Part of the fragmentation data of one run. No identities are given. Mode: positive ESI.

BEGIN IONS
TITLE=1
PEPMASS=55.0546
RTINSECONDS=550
55.055 100
53.039 34
53.003 16
51.023 2
50.919 1
END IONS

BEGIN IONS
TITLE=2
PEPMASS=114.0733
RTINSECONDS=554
72.937 100
91.057 88
90.948 61
73.047 22
108.958 16
72.081 6
71.029 2
79.021 2
68.050 2
81.000 1
55.935 1
109.068 1
55.055 1
93.037 1
END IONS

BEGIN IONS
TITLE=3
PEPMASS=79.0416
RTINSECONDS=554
79.042 100
53.003 48
56.965 36
55.018 15
52.031 9
76.515 9
67.510 7
71.013 2
54.010 2
50.015 2
51.023 2
53.998 2
64.018 1
53.039 1
END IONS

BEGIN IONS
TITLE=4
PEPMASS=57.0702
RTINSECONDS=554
53.003 100
END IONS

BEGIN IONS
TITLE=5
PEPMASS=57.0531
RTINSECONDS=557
57.053 100
53.003 3
END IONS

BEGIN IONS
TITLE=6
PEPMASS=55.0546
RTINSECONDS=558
55.055 100
53.039 36
53.003 17
51.023 2
END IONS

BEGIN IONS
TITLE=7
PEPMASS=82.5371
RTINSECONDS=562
71.029 100
80.034 44
55.055 30
77.008 11
58.998 10
53.003 6
69.027 4
60.022 4
78.009 3
59.999 3
80.057 3
END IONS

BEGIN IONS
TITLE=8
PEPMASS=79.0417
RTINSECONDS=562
79.042 100
53.003 49
56.965 30
55.018 17
76.515 10
52.031 9
67.510 7
71.013 2
54.010 2
53.998 2
64.018 1
51.023 1
58.505 1
53.039 1
END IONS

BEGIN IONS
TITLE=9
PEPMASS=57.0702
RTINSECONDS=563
53.003 100
55.054 24
END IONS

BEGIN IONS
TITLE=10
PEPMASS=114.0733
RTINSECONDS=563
91.057 100
72.937 98
90.948 62
73.047 23
108.958 15
72.081 8
71.029 3
93.037 2
109.068 2
79.021 2
86.071 2
68.050 2
55.055 1
75.026 1
END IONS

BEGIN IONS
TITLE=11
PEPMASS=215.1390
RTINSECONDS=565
215.141 100
155.107 62
61.040 19
85.040 11
95.086 8
154.123 7
109.101 4
71.013 3
74.096 3
67.054 2
83.086 2
197.129 1
70.029 1
87.055 1
END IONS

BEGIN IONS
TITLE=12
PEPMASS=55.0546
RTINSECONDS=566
55.055 100
53.039 36
53.003 16
51.023 1
END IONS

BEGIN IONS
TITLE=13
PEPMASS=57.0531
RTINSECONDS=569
57.053 100
53.003 2
END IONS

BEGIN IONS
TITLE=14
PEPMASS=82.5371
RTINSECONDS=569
71.029 100
80.034 37
55.055 21
77.008 11
58.998 10
80.058 6
56.965 4
69.027 4
53.003 3
59.999 3
60.022 3
78.009 3
55.018 3
62.024 2
END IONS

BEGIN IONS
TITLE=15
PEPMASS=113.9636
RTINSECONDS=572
91.057 100
72.937 76
90.948 48
73.047 24
108.958 13
113.964 11
72.081 7
71.029 5
93.036 3
68.050 2
80.034 2
79.021 2
109.068 1
86.060 1
END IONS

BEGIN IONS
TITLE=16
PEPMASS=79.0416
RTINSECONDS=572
79.042 100
53.003 46
56.965 27
55.018 17
76.515 10
52.031 9
67.510 7
54.010 3
51.023 2
71.013 2
50.015 2
53.998 2
64.018 2
53.039 1
END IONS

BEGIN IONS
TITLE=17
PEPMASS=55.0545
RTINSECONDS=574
55.055 100
53.039 42
53.003 18
51.023 2
53.379 1
53.313 1
END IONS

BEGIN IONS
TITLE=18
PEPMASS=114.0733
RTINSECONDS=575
91.057 100
72.937 81
90.948 49
73.047 23
108.958 16
72.081 9
71.029 6
80.034 3
114.074 2
93.037 2
79.021 2
68.050 2
55.055 2
86.071 1
END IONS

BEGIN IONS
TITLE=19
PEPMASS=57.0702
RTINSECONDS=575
53.003 100
END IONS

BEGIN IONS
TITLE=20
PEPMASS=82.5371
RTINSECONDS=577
71.029 100
80.034 36
55.055 20
77.008 11
58.998 9
53.003 5
62.024 4
60.022 3
69.027 3
80.058 3
56.965 3
60.045 2
73.058 2
56.061 2
END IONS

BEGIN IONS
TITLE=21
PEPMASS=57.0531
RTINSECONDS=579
57.053 100
53.003 2
END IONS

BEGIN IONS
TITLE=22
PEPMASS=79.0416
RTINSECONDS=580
79.042 100
53.003 49
56.965 30
55.018 15
76.515 9
52.031 9
67.510 9
71.013 2
51.023 2
64.018 2
54.010 2
53.039 2
50.015 1
61.040 1
END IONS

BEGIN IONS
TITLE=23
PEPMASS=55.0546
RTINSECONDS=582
55.055 100
53.039 36
53.003 17
53.014 2
51.023 2
END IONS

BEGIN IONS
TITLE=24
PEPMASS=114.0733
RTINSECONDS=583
91.057 100
72.937 78
90.948 53
73.047 21
108.958 13
72.081 7
71.029 4
93.037 3
114.074 2
79.021 2
80.034 2
109.068 2
86.071 2
81.000 1
END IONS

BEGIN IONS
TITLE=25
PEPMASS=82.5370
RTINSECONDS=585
71.029 100
80.034 47
55.055 25
77.008 11
58.998 10
69.027 5
60.022 5
62.024 4
53.003 4
56.965 3
80.058 3
59.916 2
END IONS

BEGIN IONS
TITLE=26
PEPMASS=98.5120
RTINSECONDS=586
56.965 100
87.004 11
81.070 7
72.937 6
71.049 5
90.948 5
69.034 4
56.943 4
53.039 4
96.009 4
81.033 3
70.065 3
57.935 2
74.975 2
END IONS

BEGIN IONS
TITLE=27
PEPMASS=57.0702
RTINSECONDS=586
53.003 100
END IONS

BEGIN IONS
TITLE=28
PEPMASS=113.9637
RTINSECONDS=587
91.057 100
72.937 70
90.948 45
73.047 24
108.958 12
113.964 9
72.081 7
93.037 2
71.029 2
109.068 2
86.071 2
68.050 1
79.021 1
62.990 1
END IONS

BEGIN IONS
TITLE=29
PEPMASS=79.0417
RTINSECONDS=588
79.042 100
53.003 47
56.965 28
55.018 15
52.031 9
76.515 7
67.510 6
71.013 2
54.010 2
53.998 2
51.023 1
50.016 1
53.039 1
73.029 1
END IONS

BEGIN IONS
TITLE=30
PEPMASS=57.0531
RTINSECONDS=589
57.053 100
53.003 2
END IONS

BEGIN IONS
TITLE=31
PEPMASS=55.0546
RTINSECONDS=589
55.055 100
53.039 34
53.003 14
51.023 2
END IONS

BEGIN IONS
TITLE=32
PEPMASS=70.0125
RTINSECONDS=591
56.965 100
67.510 20
53.039 3
68.012 2
END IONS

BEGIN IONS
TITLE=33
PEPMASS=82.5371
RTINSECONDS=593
71.029 100
80.034 49
55.055 22
58.998 12
77.008 9
60.022 7
56.965 5
80.058 4
53.003 3
62.024 3
59.999 3
55.018 2
END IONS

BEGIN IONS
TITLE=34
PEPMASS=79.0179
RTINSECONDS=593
53.003 100
56.965 60
55.018 30
52.031 17
76.515 14
67.510 12
71.013 6
54.010 4
53.039 4
53.998 4
50.015 4
64.018 3
51.023 3
68.012 2
END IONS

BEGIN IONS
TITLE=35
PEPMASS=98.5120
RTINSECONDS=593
56.965 100
87.004 10
72.937 6
81.070 6
71.049 5
56.942 4
90.948 4
53.039 3
70.065 3
96.009 2
69.034 2
74.975 1
81.034 1
57.034 1
END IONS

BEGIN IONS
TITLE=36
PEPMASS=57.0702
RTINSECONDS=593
53.003 100
53.998 29
END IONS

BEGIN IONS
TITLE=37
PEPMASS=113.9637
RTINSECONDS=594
91.057 100
72.937 72
90.948 44
73.047 23
108.958 12
113.964 10
72.081 5
93.037 3
71.029 2
79.021 2
68.050 1
86.071 1
62.990 1
86.060 1
END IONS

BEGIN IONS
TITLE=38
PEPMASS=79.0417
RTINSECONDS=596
79.042 100
53.003 49
56.965 30
55.018 15
67.510 7
52.031 7
76.515 7
50.015 2
51.023 2
71.013 2
53.039 2
54.010 1
64.018 1
53.998 1
END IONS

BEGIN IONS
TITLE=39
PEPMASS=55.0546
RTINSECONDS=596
55.055 100
53.039 42
53.003 16
51.023 2
END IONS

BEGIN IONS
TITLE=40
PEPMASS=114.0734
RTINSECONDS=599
91.057 100
72.937 63
90.948 39
73.047 24
108.958 10
72.081 6
71.029 3
93.037 2
109.068 2
114.074 2
80.034 2
81.000 2
79.021 1
86.071 1
END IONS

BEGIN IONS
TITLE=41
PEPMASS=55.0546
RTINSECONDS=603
55.055 100
53.039 34
53.003 16
51.023 2
END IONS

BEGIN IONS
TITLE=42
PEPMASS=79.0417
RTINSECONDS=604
79.042 100
53.003 46
56.965 24
55.018 14
52.031 10
67.510 6
76.515 6
71.013 2
53.998 2
54.010 2
50.015 2
64.018 2
51.023 1
53.039 1
END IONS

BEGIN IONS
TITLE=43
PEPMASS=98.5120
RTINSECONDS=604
56.965 100
87.004 11
71.049 7
72.937 6
81.070 4
96.009 4
90.948 4
69.034 3
56.942 3
70.065 3
53.039 2
57.935 2
71.060 2
79.054 2
END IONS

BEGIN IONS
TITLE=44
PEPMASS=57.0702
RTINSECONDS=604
53.003 100
END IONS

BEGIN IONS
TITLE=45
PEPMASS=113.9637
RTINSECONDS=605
91.057 100
72.937 59
90.948 39
73.047 24
108.958 9
113.964 6
72.081 6
93.037 2
71.029 2
80.034 2
79.021 2
86.071 1
55.055 1
91.001 1
END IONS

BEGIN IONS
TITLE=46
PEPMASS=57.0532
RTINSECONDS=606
57.053 100
53.003 2
END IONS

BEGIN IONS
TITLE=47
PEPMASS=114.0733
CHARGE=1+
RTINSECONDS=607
91.057 100
72.937 58
90.948 38
73.047 24
108.958 10
72.081 6
71.029 6
80.034 2
114.074 2
79.021 2
93.037 2
86.071 1
109.068 1
55.055 1
END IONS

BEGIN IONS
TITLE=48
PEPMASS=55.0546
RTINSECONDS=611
55.055 100
53.039 42
53.003 18
51.023 1
END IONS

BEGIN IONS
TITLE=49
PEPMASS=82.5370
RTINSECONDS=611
71.029 100
80.034 47
55.055 31
58.998 10
77.008 9
56.965 8
60.022 8
53.003 4
80.058 3
62.024 3
59.999 3
76.031 2
END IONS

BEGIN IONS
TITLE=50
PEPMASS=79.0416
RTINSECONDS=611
79.042 100
53.003 49
56.965 22
55.018 14
52.031 9
76.515 7
67.510 6
71.013 3
51.023 2
64.018 2
54.010 1
52.018 1
50.015 1
53.039 1
END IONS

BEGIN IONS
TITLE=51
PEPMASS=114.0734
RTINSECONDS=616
91.057 100
72.937 50
90.948 31
73.047 23
108.958 9
71.029 8
72.081 6
80.034 3
114.074 2
93.037 2
79.021 2
91.001 1
75.026 1
81.000 1
END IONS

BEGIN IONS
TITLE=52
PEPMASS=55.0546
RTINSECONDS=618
55.055 100
53.039 38
53.003 17
51.023 2
52.038 1
END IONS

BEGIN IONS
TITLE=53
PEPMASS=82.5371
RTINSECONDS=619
71.029 100
80.034 46
55.055 39
58.998 12
77.009 10
60.022 7
80.058 6
53.003 5
56.965 5
69.027 3
62.024 3
59.999 3
53.039 3
55.018 2
END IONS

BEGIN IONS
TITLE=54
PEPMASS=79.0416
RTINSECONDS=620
79.042 100
53.003 53
56.965 24
55.018 17
52.031 10
67.510 5
76.515 5
51.023 2
71.013 2
53.998 2
50.016 2
53.039 1
64.018 1
58.505 1
END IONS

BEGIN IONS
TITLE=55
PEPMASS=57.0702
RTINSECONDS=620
53.003 100
END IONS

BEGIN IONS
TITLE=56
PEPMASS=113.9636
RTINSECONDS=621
91.057 100
72.937 48
90.948 30
73.047 26
108.958 7
113.964 6
72.081 5
71.029 3
93.037 2
79.021 2
81.000 1
109.068 1
80.035 1
86.071 1
END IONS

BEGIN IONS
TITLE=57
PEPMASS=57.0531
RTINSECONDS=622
57.053 100
53.003 2
END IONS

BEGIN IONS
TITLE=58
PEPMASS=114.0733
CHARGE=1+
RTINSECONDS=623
91.057 100
72.937 45
90.948 29
73.047 24
108.958 8
71.029 6
72.081 6
80.034 3
93.037 3
114.074 2
79.021 1
91.001 1
62.990 1
68.050 1
END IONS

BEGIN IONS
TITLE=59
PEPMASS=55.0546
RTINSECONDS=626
55.055 100
53.039 35
53.003 17
51.023 1
END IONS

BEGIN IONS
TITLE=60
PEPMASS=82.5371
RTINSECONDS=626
71.029 100
80.034 38
55.055 24
77.008 14
58.998 11
56.965 6
60.022 5
53.003 4
73.065 3
74.096 3
62.024 3
59.999 2
69.027 2
80.057 2
END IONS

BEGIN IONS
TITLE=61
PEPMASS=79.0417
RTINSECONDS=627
79.042 100
53.003 50
56.965 23
55.018 16
52.031 10
76.515 7
67.510 5
71.013 2
53.998 2
64.018 2
54.010 2
51.023 2
53.039 2
58.505 1
END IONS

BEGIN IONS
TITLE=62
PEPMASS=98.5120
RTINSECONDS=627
56.965 100
87.004 8
72.937 5
81.070 5
71.049 4
69.034 3
56.942 3
70.065 3
90.948 3
96.009 3
81.033 2
53.039 2
55.055 1
57.935 1
END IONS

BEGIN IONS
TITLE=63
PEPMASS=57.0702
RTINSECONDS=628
53.003 100
END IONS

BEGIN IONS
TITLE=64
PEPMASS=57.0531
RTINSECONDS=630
57.053 100
53.003 2
END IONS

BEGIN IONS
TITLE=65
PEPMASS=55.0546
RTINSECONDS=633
55.055 100
53.039 40
53.003 18
51.023 2
END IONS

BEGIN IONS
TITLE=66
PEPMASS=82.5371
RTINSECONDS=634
71.029 100
80.034 59
55.055 26
77.008 15
58.998 14
56.965 9
53.003 4
60.022 4
69.027 4
80.057 3
END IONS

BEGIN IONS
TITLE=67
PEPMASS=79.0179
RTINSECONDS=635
53.003 100
56.965 40
55.018 33
52.031 20
76.515 14
67.510 11
71.013 6
50.015 5
51.023 4
54.010 4
64.018 3
53.998 3
53.039 2
61.040 1
END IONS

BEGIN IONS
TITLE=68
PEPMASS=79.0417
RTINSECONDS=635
79.042 100
53.003 50
56.965 22
55.018 16
52.031 10
76.515 8
67.510 5
54.010 2
71.013 2
64.018 2
53.998 2
50.015 2
53.039 2
51.023 1
END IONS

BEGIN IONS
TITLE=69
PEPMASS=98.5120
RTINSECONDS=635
56.965 100
87.004 6
71.049 6
81.070 5
72.937 4
70.065 3
90.948 3
53.039 3
56.942 3
69.034 3
96.009 2
81.033 2
74.975 1
79.054 1
END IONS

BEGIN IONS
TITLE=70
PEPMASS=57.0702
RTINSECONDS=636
53.003 100
END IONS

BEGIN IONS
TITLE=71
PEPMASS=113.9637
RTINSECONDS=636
91.057 100
72.937 36
73.047 26
90.948 25
108.958 7
72.081 6
113.964 5
71.029 3
93.037 3
79.021 2
109.068 1
91.001 1
80.034 1
81.000 1
END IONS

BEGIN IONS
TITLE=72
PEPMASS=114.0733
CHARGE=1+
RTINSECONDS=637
91.057 100
72.937 41
90.948 26
73.047 24
108.958 7
71.029 7
72.081 5
80.034 3
93.037 3
114.074 3
79.021 2
55.054 1
91.001 1
75.026 1
END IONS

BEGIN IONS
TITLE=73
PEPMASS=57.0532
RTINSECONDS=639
57.053 100
53.003 2
END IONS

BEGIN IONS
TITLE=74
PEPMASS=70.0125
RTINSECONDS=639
56.965 100
67.510 22
53.039 4
53.003 3
55.174 2
50.344 2
END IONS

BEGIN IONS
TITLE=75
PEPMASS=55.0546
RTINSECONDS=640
55.055 100
53.039 44
53.003 18
51.023 2
END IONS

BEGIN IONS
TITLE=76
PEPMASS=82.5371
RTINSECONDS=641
71.029 100
80.034 39
55.055 35
77.008 15
58.998 9
56.965 5
80.058 5
53.003 4
60.022 4
69.027 3
59.999 2
END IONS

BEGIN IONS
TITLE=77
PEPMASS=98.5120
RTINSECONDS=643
56.965 100
87.004 9
81.070 8
72.937 5
71.049 5
96.009 4
56.942 4
69.034 3
70.065 3
53.039 3
90.948 3
55.055 2
79.054 2
57.935 2
END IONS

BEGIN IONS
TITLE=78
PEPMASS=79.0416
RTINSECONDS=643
79.042 100
53.003 49
56.965 20
55.018 16
52.031 8
67.510 5
76.515 5
71.013 2
54.010 2
53.039 2
50.016 1
51.023 1
53.998 1
64.018 1
END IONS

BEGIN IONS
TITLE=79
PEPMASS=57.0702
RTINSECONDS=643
53.003 100
END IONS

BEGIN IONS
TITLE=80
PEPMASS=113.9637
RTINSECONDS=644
91.057 100
72.937 40
90.948 25
73.047 24
108.958 7
113.964 5
72.081 5
71.029 3
79.021 2
93.037 2
109.068 2
81.000 1
86.071 1
62.990 1
END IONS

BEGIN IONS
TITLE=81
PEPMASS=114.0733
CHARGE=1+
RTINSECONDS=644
91.057 100
72.937 43
90.948 28
73.047 25
108.958 7
71.029 6
72.081 5
93.037 2
80.034 2
114.074 2
79.021 2
81.000 1
109.068 1
62.990 1
END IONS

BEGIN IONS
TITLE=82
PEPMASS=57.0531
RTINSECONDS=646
57.053 100
53.003 1
END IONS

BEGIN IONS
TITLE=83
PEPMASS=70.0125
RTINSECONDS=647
56.965 100
67.510 19
53.039 5
58.505 3
60.444 2
END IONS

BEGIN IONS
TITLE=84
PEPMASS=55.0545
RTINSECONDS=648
55.055 100
53.039 35
53.003 17
51.023 2
END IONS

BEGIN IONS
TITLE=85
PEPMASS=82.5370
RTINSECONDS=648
71.029 100
80.034 44
55.055 21
58.998 12
77.008 12
53.003 5
60.022 5
56.965 4
69.027 4
74.096 3
59.999 3
END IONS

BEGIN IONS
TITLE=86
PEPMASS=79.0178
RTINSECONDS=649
53.003 100
56.965 41
55.018 30
52.031 18
76.515 9
67.510 8
71.013 4
51.023 3
53.039 3
52.018 3
50.015 3
54.010 3
53.998 2
64.018 2
END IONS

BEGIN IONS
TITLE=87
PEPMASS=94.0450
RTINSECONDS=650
71.029 100
80.034 47
92.053 7
62.024 4
53.039 3
77.008 3
60.022 2
58.998 2
89.039 1
END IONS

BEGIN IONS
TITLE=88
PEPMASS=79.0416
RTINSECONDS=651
79.042 100
53.003 48
56.965 17
55.018 15
52.031 9
76.515 4
67.510 3
71.013 3
50.015 2
51.023 2
54.010 2
64.018 2
53.998 1
53.039 1
END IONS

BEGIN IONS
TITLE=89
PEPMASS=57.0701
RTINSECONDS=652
53.003 100
END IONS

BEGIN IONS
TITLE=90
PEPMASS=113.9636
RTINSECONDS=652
91.057 100
72.937 30
73.047 23
90.948 19
72.081 5
108.958 5
71.029 4
113.964 3
93.036 2
80.034 2
79.021 2
75.026 1
109.068 1
81.000 1
END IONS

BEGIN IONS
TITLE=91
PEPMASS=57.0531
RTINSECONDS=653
57.053 100
53.003 2
END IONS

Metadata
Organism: Homo sapiens
Preparation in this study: UHPLC-MS/MS on Vanquish with Q-Exactive Orbitrap, positive polarity, data-dependent MS2 with different intensity/exclusion settings (IE0, IE1, IE2); pooled reference materials.
Sample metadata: method: LC-MS/MS positive, data-dependent MS2 setting IE0; material: breast milk
Project: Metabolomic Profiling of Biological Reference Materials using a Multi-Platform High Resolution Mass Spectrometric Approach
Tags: Metabolomics, Biofluid
MassIVE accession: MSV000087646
